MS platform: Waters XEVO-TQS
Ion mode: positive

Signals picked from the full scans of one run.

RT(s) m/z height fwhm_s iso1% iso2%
409 666.144 1.3e7 8 - -
410 666.080 1.4e7 13 - -
410 686.563 1.3e7 7 - -
411 666.208 1.5e7 11 - -
412 490.437 1.3e7 8 - -
412 609.753 1.3e7 12 - -
413 402.355 1.5e7 10 - -
414 161.584 1.3e7 11 - -
415 489.925 1.3e7 29 - -
415 609.945 1.3e7 19 - -
417 267.410 2.2e7 176 - -
417 666.336 1.3e7 9 - -
419 402.035 1.5e7 29 - -
421 665.888 1.4e7 17 - -
422 666.272 1.6e7 7 - -
422 686.435 1.2e7 8 - -
423 761.259 1.5e7 13 - -
423 145.003 1.5e7 16 - -
423 751.274 1.4e7 9 - -
424 489.797 1.4e7 13 - -
425 118.177 1.5e7 19 - -
425 240.522 1.5e7 13 - -
425 709.990 1.4e7 28 - -
425 343.910 1.3e7 5 - -
426 710.246 1.2e7 19 - -
429 179.382 1.6e7 23 - -
429 750.570 1.5e7 23 - -
431 446.013 1.5e7 67 - -
431 710.374 1.4e7 9 - -
431 710.054 1.3e7 11 - -
433 118.049 1.5e7 13 - -
433 446.077 1.5e7 38 - -
434 162.289 1.4e7 16 - -
437 710.182 1.5e7 40 - -
437 622.490 1.4e7 9 - -
437 446.141 1.4e7 9 - -
439 445.885 1.3e7 13 - -
440 751.274 1.3e7 8 - -
441 490.437 1.4e7 10 - -
443 161.584 1.4e7 19 - -
443 145.195 1.3e7 5 - -
445 760.555 1.9e7 225 - -
445 577.748 1.4e7 21 - -
447 343.590 1.5e7 34 - -
447 402.355 1.3e7 10 - -
447 430.649 1.2e7 8 - -
448 751.274 1.6e7 11 - -
448 326.498 1.4e7 11 - -
449 162.097 2.2e7 256 - -
449 343.718 1.7e7 36 - -
449 145.067 1.7e7 151 - -
449 402.099 1.6e7 109 - -
450 341.285 1.7e7 97 - -
450 117.793 1.5e7 16 - -
451 401.971 1.4e7 9 - -
451 710.374 1.4e7 25 - -
452 240.458 1.5e7 20 - -
452 149.996 1.5e7 5 - -
452 239.882 1.5e7 11 - -
452 340.133 1.3e7 8 - -
452 327.010 1.3e7 9 - -
453 751.082 1.8e7 174 - -
453 144.811 1.6e7 141 - -
453 710.310 1.6e7 42 - -
453 239.818 1.5e7 13 - -
453 430.329 1.3e7 11 - -
454 750.954 1.8e7 182 - -
454 513.737 1.6e7 9 - -
454 750.634 1.6e7 81 - -
455 179.318 2.4e7 9 - -
455 181.047 2.1e7 9 - -
455 340.069 1.8e7 135 - -
455 343.654 1.6e7 42 - -
455 339.365 1.5e7 34 - -
457 178.614 2.5e7 9 - -
457 178.550 2.0e7 9 - -
457 181.111 1.9e7 9 - -
457 180.791 1.8e7 10 - -
457 339.429 1.7e7 91 - -
457 180.855 1.6e7 9 - -
457 343.782 1.6e7 52 - -
457 445.885 1.3e7 10 - -
458 267.410 1.9e7 9 - -
458 161.584 1.5e7 9 - -
458 268.370 1.5e7 8 - -
458 235.720 1.2e7 9 - -
458 489.733 1.2e7 13 - -
459 180.983 2.1e7 9 - -
459 750.826 2.1e7 210 - -
459 180.919 1.9e7 9 - -
459 750.570 1.7e7 35 - -
459 145.131 1.7e7 98 - -
459 343.846 1.7e7 130 - -
459 180.727 1.6e7 9 - -
459 751.210 1.6e7 75 - -
459 621.722 1.4e7 21 - -
459 326.882 1.3e7 11 - -
460 252.429 2.1e7 145 - -
460 181.175 2.1e7 9 - -
460 622.234 2.0e7 220 - -
